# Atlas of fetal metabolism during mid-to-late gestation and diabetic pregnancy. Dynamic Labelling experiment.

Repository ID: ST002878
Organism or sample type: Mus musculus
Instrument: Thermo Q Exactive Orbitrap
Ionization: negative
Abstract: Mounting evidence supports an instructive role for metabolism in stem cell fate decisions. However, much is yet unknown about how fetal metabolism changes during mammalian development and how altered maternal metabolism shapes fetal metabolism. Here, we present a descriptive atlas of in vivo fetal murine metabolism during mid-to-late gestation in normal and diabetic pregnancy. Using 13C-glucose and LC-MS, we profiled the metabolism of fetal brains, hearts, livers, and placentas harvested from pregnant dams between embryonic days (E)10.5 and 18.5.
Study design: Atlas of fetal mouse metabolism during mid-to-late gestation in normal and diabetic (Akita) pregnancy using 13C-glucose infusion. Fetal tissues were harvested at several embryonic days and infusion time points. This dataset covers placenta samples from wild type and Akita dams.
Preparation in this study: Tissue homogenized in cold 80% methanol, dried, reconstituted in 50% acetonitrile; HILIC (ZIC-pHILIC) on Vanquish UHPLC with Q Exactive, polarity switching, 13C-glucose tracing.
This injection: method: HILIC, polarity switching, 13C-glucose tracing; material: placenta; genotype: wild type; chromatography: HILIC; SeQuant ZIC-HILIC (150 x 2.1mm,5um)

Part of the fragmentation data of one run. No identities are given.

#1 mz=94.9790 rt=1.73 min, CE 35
LARGE: 76.969 94.979

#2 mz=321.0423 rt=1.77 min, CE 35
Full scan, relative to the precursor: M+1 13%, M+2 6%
LARGE: 242.089 121.028 79.956 122.031 120.052 119.049 | SMALL: 80.964 136.047 135.043 200.985

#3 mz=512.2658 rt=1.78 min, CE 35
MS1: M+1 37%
LARGE: 57.144 91.187 170.776 75.883 | SMALL: 55.672 66.281

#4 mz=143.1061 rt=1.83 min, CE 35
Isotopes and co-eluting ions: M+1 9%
LARGE: 143.106 | SMALL: 99.044 76.041 138.065

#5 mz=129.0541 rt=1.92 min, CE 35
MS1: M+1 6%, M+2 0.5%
LARGE: 129.054 | SMALL: 58.992 68.994 85.028 101.060 89.000 67.072 83.890

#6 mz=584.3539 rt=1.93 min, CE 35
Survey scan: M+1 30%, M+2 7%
LARGE: 283.263 152.994 78.957 124.999 | SMALL: 180.018 437.265 111.955 96.968 492.307 179.009

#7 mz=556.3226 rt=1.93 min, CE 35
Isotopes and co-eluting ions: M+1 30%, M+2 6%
LARGE: 255.232 152.994 78.957 124.999 | SMALL: 180.018 409.234 96.968 111.955 179.010 464.276

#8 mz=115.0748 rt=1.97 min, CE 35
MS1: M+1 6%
LARGE: 115.075 | SMALL: 71.049 100.937 71.055

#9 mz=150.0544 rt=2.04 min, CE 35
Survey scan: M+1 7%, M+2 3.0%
LARGE: 137.047 120.044 | SMALL: 74.023

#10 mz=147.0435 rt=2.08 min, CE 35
LARGE: 61.987 87.007 59.091 68.994

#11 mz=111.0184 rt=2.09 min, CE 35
LARGE: 111.018 91.699 99.887

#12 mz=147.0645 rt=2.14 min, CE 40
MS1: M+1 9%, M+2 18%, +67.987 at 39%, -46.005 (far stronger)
LARGE: 147.065 61.987 87.007 85.028

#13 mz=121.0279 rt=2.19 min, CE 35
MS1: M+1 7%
LARGE: 121.028 | SMALL: 93.033 79.956 108.021 63.942 73.986

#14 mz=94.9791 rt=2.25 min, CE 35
LARGE: 76.968 94.979

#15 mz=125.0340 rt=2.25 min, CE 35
LARGE: 125.034 69.033 97.028 120.002 81.033

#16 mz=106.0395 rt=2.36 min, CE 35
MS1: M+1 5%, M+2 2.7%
LARGE: 106.039 | SMALL: 65.013 64.018

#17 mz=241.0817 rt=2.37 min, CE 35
LARGE: 136.963 160.041

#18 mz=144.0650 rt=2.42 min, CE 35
LARGE: 102.054 78.032 81.044 110.923 119.022 117.136 60.055 50.006

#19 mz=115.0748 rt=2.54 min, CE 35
LARGE: 115.075 71.049 71.012

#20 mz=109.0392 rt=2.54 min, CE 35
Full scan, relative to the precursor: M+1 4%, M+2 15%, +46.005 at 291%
LARGE: 97.788 80.406 100.599 91.323 50.206 60.053

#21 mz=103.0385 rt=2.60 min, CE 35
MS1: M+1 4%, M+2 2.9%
LARGE: 103.039 57.033 | SMALL: 85.028 59.012 101.023

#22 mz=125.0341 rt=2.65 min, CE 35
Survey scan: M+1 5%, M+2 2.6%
LARGE: 125.034 | SMALL: 96.959 67.092 72.061

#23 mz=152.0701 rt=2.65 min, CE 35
LARGE: 110.070 79.956 152.070 104.947

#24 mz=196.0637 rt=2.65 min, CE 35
LARGE: 196.063 79.956 | SMALL: 151.048 57.078

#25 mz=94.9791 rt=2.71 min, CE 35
LARGE: 76.968 94.979

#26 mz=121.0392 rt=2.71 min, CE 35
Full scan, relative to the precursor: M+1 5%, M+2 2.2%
LARGE: 121.039 79.956 93.033 94.991

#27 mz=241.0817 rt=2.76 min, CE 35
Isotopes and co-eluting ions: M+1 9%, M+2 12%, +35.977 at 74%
LARGE: 207.974 103.938 122.066 167.160 59.019

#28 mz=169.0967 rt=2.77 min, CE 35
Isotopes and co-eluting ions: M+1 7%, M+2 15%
LARGE: 169.097 | SMALL: 125.095 71.012 150.987 125.060 113.922 118.137

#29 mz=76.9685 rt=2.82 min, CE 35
LARGE: 76.968 | SMALL: 75.961

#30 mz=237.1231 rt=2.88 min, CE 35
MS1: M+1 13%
LARGE: 237.123 193.133 | SMALL: 143.086 235.047

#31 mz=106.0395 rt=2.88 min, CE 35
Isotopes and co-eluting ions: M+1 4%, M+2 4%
LARGE: 106.039 | SMALL: 65.013 64.018 50.063

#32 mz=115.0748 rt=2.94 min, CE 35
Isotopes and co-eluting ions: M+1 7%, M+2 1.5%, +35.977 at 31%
LARGE: 115.075 71.049 71.012 | SMALL: 59.012 73.039 94.045 76.061 97.028

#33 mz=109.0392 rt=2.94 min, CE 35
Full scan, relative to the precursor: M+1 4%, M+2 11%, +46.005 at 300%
LARGE: 87.322 77.909 74.442 68.935 74.693 97.774 81.960 73.180 54.748

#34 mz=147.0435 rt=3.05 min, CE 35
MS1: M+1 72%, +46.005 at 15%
LARGE: 81.931 76.924 61.986 62.043

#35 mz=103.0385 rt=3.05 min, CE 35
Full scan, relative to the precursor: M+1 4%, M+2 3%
LARGE: 59.012 103.039 | SMALL: 73.028 57.033

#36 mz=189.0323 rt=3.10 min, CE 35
LARGE: 155.044 143.044 129.017 126.850 170.818 68.073 96.083

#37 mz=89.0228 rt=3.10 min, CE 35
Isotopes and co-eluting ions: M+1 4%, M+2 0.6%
LARGE: 89.023 | SMALL: 71.012 87.007

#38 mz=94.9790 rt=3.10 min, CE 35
LARGE: 76.968 94.979

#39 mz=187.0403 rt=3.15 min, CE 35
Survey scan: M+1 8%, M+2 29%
LARGE: 187.040 115.019 | SMALL: 71.012

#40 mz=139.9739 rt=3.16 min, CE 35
LARGE: 73.028 78.957 113.934 136.078

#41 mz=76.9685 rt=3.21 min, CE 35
LARGE: 76.968 | SMALL: 59.966

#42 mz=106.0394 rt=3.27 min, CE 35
LARGE: 106.039 | SMALL: 65.013 64.018 86.037

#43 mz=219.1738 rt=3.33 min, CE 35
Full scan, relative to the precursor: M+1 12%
LARGE: 219.174 | SMALL: 157.076 139.038 73.028 61.949 102.880 66.914

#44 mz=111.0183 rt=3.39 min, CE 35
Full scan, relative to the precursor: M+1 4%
LARGE: 68.994 | SMALL: 72.426 57.301 60.955 73.446

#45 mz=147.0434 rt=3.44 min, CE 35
LARGE: 147.043 119.049 89.023 85.028 87.007 96.123 64.973 | SMALL: 61.987

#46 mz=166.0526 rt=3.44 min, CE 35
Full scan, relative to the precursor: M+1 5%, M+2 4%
LARGE: 166.053 79.956 | SMALL: 80.964 106.979 124.006

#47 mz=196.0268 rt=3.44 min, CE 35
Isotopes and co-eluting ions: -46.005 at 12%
LARGE: 196.027 124.006 152.001 | SMALL: 110.071 79.956 106.979 174.033 69.011 64.980

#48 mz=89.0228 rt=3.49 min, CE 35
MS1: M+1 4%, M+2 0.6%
LARGE: 89.023 | SMALL: 71.012 87.007 80.948

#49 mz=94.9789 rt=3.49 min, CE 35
LARGE: 76.968 94.979

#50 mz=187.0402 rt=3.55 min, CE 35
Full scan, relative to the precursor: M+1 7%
LARGE: 187.040 115.019 | SMALL: 71.012

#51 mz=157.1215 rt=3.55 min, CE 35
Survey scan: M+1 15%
LARGE: 157.122 | SMALL: 113.059 73.028 130.040 113.095 134.972 152.948

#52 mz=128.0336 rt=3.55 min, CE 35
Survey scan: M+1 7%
LARGE: 128.034 | SMALL: 82.028 74.939 122.875

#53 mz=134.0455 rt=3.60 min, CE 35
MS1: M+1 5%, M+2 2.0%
LARGE: 134.046 | SMALL: 107.035 92.024 65.013 116.919

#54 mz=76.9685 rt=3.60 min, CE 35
LARGE: 76.968 | SMALL: 59.966

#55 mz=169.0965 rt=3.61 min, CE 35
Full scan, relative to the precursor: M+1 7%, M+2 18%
LARGE: 169.097 | SMALL: 71.012 125.096

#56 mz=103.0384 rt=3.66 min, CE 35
LARGE: 73.028 103.038

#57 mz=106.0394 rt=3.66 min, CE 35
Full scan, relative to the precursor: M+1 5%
LARGE: 106.039 | SMALL: 65.013 64.018

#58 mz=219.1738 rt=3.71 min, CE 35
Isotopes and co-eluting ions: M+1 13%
LARGE: 219.174 | SMALL: 157.076 131.045 123.005 73.028 140.907

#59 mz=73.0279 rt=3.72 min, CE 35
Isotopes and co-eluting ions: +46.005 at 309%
LARGE: 73.028 55.018 | SMALL: 62.802 65.695 53.758

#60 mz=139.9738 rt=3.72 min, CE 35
LARGE: 73.028 113.934 78.958 130.993 107.977
